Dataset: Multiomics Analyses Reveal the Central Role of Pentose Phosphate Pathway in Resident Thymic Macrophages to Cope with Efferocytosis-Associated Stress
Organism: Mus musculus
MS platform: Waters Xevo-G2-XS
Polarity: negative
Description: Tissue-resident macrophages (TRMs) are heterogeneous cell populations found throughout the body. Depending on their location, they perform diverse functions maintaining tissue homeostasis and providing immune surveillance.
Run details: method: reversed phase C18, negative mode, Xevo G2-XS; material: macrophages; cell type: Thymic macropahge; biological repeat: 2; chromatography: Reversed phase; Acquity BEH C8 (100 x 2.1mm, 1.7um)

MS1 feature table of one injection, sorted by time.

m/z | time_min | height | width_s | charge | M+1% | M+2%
194.952 | 0.47 | 1.4e3 | 6 | - | - | -
180.839 | 0.55 | 1.3e3 | 23 | - | - | -
96.977 | 0.55 | 1.3e3 | 16 | - | - | -
191.019 | 0.67 | 7.3e4 | 5 | - | - | -
386.033 | 0.73 | 4.2e4 | 6 | - | - | -
606.075 | 0.73 | 2.1e4 | 4 | - | - | -
652.790 | 0.87 | 4.1e4 | 5 | - | - | -
400.867 | 0.88 | 5.1e5 | 5 | - | - | -
334.896 | 0.88 | 2.8e5 | 6 | - | - | -
612.796 | 0.88 | 2.3e5 | 5 | - | - | -
162.960 | 0.88 | 2.2e5 | 7 | - | - | -
228.932 | 0.88 | 1.9e5 | 6 | - | - | -
824.725 | 0.88 | 1.7e5 | 5 | - | - | -
440.860 | 0.88 | 1.6e5 | 5 | - | - | -
268.924 | 0.88 | 1.6e5 | 6 | - | - | -
930.689 | 0.88 | 1.4e5 | 5 | - | - | -
546.824 | 0.88 | 1.3e5 | 5 | - | - | -
506.832 | 0.88 | 9.5e4 | 5 | - | - | -
480.852 | 0.88 | 4.6e4 | 5 | - | - | -
194.952 | 1.05 | 1.7e3 | 24 | - | - | -
180.067 | 1.15 | 2.6e4 | 4 | - | - | -
176.843 | 1.20 | 2.5e3 | 58 | - | - | -
232.934 | 1.43 | 2.0e3 | 22 | - | - | -
267.073 | 1.47 | 9.0e4 | 3 | - | - | -
135.031 | 1.48 | 3.9e4 | 5 | - | - | -
95.980 | 1.53 | 1.5e3 | 44 | - | - | -
194.906 | 1.55 | 1.5e4 | 48 | - | - | -
172.960 | 1.55 | 7.6e3 | 59 | - | - | -
232.935 | 1.55 | 2.0e3 | 30 | - | - | -
195.906 | 1.55 | 2.0e3 | 44 | - | - | -
250.947 | 1.55 | 1.9e3 | 45 | - | - | -
282.083 | 1.65 | 1.3e4 | 4 | - | - | -
177.903 | 1.67 | 1.9e3 | 44 | - | - | -
130.088 | 1.68 | 1.9e4 | 4 | - | - | -
251.077 | 1.69 | 9.8e3 | 6 | - | - | -
162.960 | 1.73 | 1.3e3 | 4 | - | - | -
194.952 | 1.73 | 1.3e3 | 13 | - | - | -
378.133 | 1.81 | 3.1e3 | 6 | - | - | -
130.088 | 1.85 | 2.0e4 | 5 | - | - | -
180.840 | 1.86 | 1.5e3 | 10 | - | - | -
259.119 | 2.08 | 3.3e3 | 4 | - | - | -
550.207 | 2.11 | 5.7e4 | 3 | - | - | -
176.844 | 2.19 | 2.5e3 | 5 | - | - | -
171.103 | 2.28 | 6.0e3 | 4 | - | - | -
154.959 | 2.36 | 5.6e3 | 138 | - | - | -
177.056 | 2.39 | 2.0e4 | 3 | - | - | -
194.906 | 2.71 | 1.5e4 | 53 | - | - | -
116.929 | 2.71 | 9.6e3 | 69 | - | - | -
95.980 | 2.86 | 2.0e3 | 7 | - | - | -
149.995 | 2.87 | 2.4e3 | 12 | - | - | -
180.840 | 2.92 | 2.5e3 | 11 | - | - | -
309.170 | 3.09 | 2.1e4 | 4 | - | - | -
176.843 | 3.19 | 3.5e3 | 13 | - | - | -
180.840 | 3.19 | 2.6e3 | 10 | - | - | -
271.227 | 3.20 | 9.6e3 | 21 | - | - | -
149.995 | 3.24 | 3.0e3 | 10 | - | - | -
146.966 | 3.26 | 6.0e3 | 19 | - | - | -
178.842 | 3.27 | 6.5e3 | 105 | - | - | -
159.085 | 3.31 | 2.2e6 | 4 | - | - | -
116.929 | 3.37 | 4.9e3 | 27 | - | - | -
449.149 | 3.39 | 1.6e6 | 3 | - | - | -
225.185 | 3.52 | 2.9e4 | 4 | - | - | -
180.840 | 3.52 | 3.1e3 | 12 | - | - | -
213.186 | 3.54 | 3.4e4 | 5 | - | - | -
297.243 | 3.55 | 7.1e3 | 7 | - | - | -
227.202 | 3.72 | 8.0e5 | 4 | 1 | 11 | -
297.152 | 3.80 | 1.5e5 | 7 | - | - | -
256.236 | 3.82 | 7.7e3 | 9 | - | - | -
265.148 | 3.85 | 3.1e6 | 5 | - | - | -
253.217 | 3.88 | 4.1e5 | 4 | - | - | -
241.217 | 3.90 | 4.4e5 | 3 | - | - | -
311.168 | 3.97 | 6.5e5 | 7 | 1 | 14 | -
279.232 | 3.97 | 1.6e5 | 4 | - | - | -
281.247 | 4.02 | 1.3e4 | 6 | - | - | -
146.966 | 4.02 | 1.3e4 | 45 | - | - | -
256.236 | 4.10 | 3.7e6 | 4 | 1 | 10 | -
255.359 | 4.10 | 8.3e5 | 4 | - | - | -
325.183 | 4.14 | 8.3e5 | 5 | 1 | 15 | -
281.248 | 4.23 | 8.6e5 | 5 | 1 | 14 | -
339.198 | 4.30 | 6.8e5 | 5 | 1 | 15 | -
269.248 | 4.35 | 8.4e5 | 5 | 1 | 15 | -
325.183 | 4.43 | 7.5e3 | 6 | - | - | -
146.966 | 4.51 | 1.5e4 | 11 | - | - | -
284.267 | 4.56 | 3.7e6 | 4 | 1 | 11 | -
283.398 | 4.56 | 6.6e5 | 4 | - | - | -
146.966 | 4.68 | 1.3e4 | 16 | - | - | -
297.279 | 4.91 | 8.2e4 | 7 | 1 | 15 | -
94.981 | 5.01 | 8.6e4 | 32 | - | - | -
377.272 | 5.01 | 5.3e4 | 8 | - | - | -
331.267 | 5.04 | 9.2e5 | 30 | 1 | 19 | 5
149.995 | 5.08 | 2.8e4 | 17 | - | - | -
205.160 | 5.13 | 2.5e6 | 3 | - | - | -
135.971 | 5.15 | 4.7e4 | 14 | - | - | -
766.538 | 5.19 | 6.1e4 | 10 | - | - | -
325.184 | 5.19 | 5.8e4 | 10 | - | - | -
819.518 | 5.23 | 3.9e6 | 3 | - | - | -
265.147 | 5.23 | 1.4e5 | 59 | - | - | -
795.517 | 5.26 | 1.5e6 | 3 | - | - | -
821.531 | 5.26 | 1.3e6 | 4 | - | - | -
883.532 | 5.28 | 1.1e6 | 4 | - | - | -
885.549 | 5.38 | 6.3e6 | 4 | 1 | 56 | 13
747.517 | 5.41 | 9.2e5 | 6 | 1 | 37 | -
767.525 | 5.43 | 1.7e5 | 3 | - | - | -
766.537 | 5.46 | 6.5e4 | 8 | - | - | -
819.550 | 5.52 | 3.9e4 | 13 | - | - | -
293.179 | 5.54 | 2.7e4 | 28 | - | - | -
821.563 | 5.61 | 1.9e4 | 15 | - | - | -
149.995 | 5.79 | 6.2e4 | 41 | - | - | -
821.503 | 5.79 | 1.4e4 | 8 | - | - | -
266.151 | 5.79 | 1.3e4 | 28 | - | - | -
146.966 | 5.84 | 1.2e4 | 13 | - | - | -
160.912 | 5.84 | 7.1e3 | 10 | - | - | -
135.971 | 5.86 | 1.2e5 | 49 | - | - | -
350.125 | 5.86 | 7.4e3 | 5 | - | - | -
158.912 | 5.87 | 7.8e3 | 12 | - | - | -
325.184 | 5.91 | 5.1e4 | 38 | 1 | 15 | -
297.153 | 5.91 | 7.6e3 | 9 | - | - | -
311.168 | 5.92 | 4.1e4 | 39 | - | - | -
339.199 | 5.92 | 3.3e4 | 35 | - | - | -
178.842 | 5.98 | 2.4e4 | 28 | - | - | -
118.925 | 5.98 | 1.6e4 | 36 | - | - | -
180.840 | 5.98 | 9.2e3 | 16 | - | - | -
176.844 | 6.17 | 1.4e4 | 26 | - | - | -
134.895 | 6.21 | 1.6e4 | 26 | - | - | -
135.971 | 6.31 | 1.3e4 | 9 | - | - | -
146.966 | 6.35 | 2.1e4 | 19 | - | - | -
194.906 | 6.41 | 2.8e3 | 6 | - | - | -
253.217 | 6.42 | 8.4e3 | 4 | - | - | -
241.217 | 6.42 | 3.6e3 | 4 | - | - | -
180.840 | 6.55 | 3.1e3 | 52 | - | - | -
118.009 | 6.67 | 3.7e3 | 26 | - | - | -
96.978 | 6.67 | 2.0e3 | 19 | - | - | -
194.945 | 6.69 | 2.6e3 | 9 | - | - | -
194.952 | 6.74 | 2.9e3 | 5 | - | - | -
232.936 | 6.77 | 3.8e3 | 27 | - | - | -
95.980 | 6.83 | 2.6e3 | 82 | - | - | -
194.948 | 6.85 | 3.0e3 | 6 | - | - | -
254.919 | 6.85 | 2.8e3 | 50 | - | - | -
162.960 | 7.07 | 2.3e3 | 65 | - | - | -
96.977 | 7.33 | 1.5e3 | 79 | - | - | -
272.882 | 7.40 | 1.9e3 | 31 | - | - | -
196.905 | 7.47 | 1.7e3 | 29 | - | - | -
177.903 | 7.50 | 2.9e3 | 82 | - | - | -
194.952 | 7.53 | 1.8e3 | 28 | - | - | -
272.884 | 7.58 | 1.8e3 | 17 | - | - | -
254.921 | 7.75 | 1.6e3 | 5 | - | - | -
146.966 | 7.78 | 1.8e3 | 21 | - | - | -
254.919 | 7.90 | 1.4e3 | 66 | - | - | -
99.926 | 8.10 | 1.3e3 | 16 | - | - | -
272.882 | 8.38 | 1.3e3 | 25 | - | - | -
196.903 | 8.51 | 1.2e3 | 7 | - | - | -
406.904 | 8.59 | 1.2e3 | 7 | - | - | -
99.926 | 8.73 | 1.4e3 | 34 | - | - | -
196.903 | 8.73 | 1.2e3 | 5 | - | - | -
162.960 | 8.82 | 1.2e3 | 6 | - | - | -
196.905 | 8.91 | 1.3e3 | 11 | - | - | -
